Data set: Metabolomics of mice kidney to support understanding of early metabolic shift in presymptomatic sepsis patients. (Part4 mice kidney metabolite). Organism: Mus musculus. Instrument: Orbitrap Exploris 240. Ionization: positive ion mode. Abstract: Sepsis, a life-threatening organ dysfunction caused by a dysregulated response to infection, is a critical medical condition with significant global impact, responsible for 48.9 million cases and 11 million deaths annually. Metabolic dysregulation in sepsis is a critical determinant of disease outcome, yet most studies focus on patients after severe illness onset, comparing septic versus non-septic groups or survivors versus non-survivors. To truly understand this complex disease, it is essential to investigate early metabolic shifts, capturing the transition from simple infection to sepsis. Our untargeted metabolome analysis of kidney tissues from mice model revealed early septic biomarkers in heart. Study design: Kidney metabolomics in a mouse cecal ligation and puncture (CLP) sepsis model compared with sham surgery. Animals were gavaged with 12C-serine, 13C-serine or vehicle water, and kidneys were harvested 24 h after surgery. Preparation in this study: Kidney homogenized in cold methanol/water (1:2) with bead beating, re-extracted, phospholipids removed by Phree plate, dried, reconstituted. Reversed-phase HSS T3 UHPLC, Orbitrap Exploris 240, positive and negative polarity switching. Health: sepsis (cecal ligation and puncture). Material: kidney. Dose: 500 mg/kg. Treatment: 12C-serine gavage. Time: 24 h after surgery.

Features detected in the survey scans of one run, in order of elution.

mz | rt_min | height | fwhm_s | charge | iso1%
837.330 | 9.26 | 4.3e5 | 14 | - | -
711.831 | 9.26 | 4.0e5 | 9 | - | -
415.210 | 9.26 | 4.0e5 | 6 | - | -
749.612 | 9.26 | 4.0e5 | 13 | - | -
95.085 | 9.26 | 3.9e5 | 7 | - | -
834.685 | 9.26 | 3.6e5 | 13 | - | -
784.034 | 9.26 | 3.5e5 | 8 | - | -
887.857 | 9.26 | 3.0e5 | 7 | - | -
946.444 | 9.26 | 2.3e5 | 7 | - | -
837.739 | 9.26 | 2.2e5 | 8 | - | -
886.228 | 9.27 | 1.2e6 | 5 | - | -
292.248 | 9.27 | 1.2e6 | 4 | - | -
746.827 | 9.27 | 1.2e6 | 10 | - | -
675.462 | 9.27 | 1.1e6 | 7 | - | -
487.231 | 9.27 | 1.1e6 | 4 | - | -
746.879 | 9.27 | 1.0e6 | 5 | 1 | 72
835.626 | 9.27 | 1.0e6 | 4 | - | -
465.249 | 9.27 | 1.0e6 | 3 | - | -
789.260 | 9.27 | 9.9e5 | 7 | 1 | 37
710.284 | 9.27 | 9.0e5 | 6 | - | -
675.701 | 9.27 | 7.5e5 | 10 | - | -
363.311 | 9.27 | 7.0e5 | 3 | - | -
787.648 | 9.27 | 6.9e5 | 7 | - | -
788.373 | 9.27 | 6.8e5 | 5 | - | -
887.666 | 9.27 | 6.7e5 | 6 | - | -
749.349 | 9.27 | 6.6e5 | 5 | - | -
710.334 | 9.27 | 6.5e5 | 11 | - | -
712.081 | 9.27 | 6.0e5 | 8 | - | -
791.199 | 9.27 | 5.7e5 | 5 | - | -
579.404 | 9.27 | 4.9e5 | 3 | - | -
837.445 | 9.27 | 4.8e5 | 7 | - | -
788.428 | 9.27 | 4.7e5 | 7 | - | -
790.979 | 9.27 | 4.7e5 | 11 | - | -
109.101 | 9.27 | 4.6e5 | 5 | - | -
789.427 | 9.27 | 4.6e5 | 10 | - | -
318.245 | 9.27 | 4.5e5 | 3 | - | -
750.610 | 9.27 | 4.3e5 | 8 | - | -
751.609 | 9.27 | 4.1e5 | 5 | - | -
746.247 | 9.27 | 4.0e5 | 5 | - | -
385.292 | 9.27 | 3.8e5 | 3 | - | -
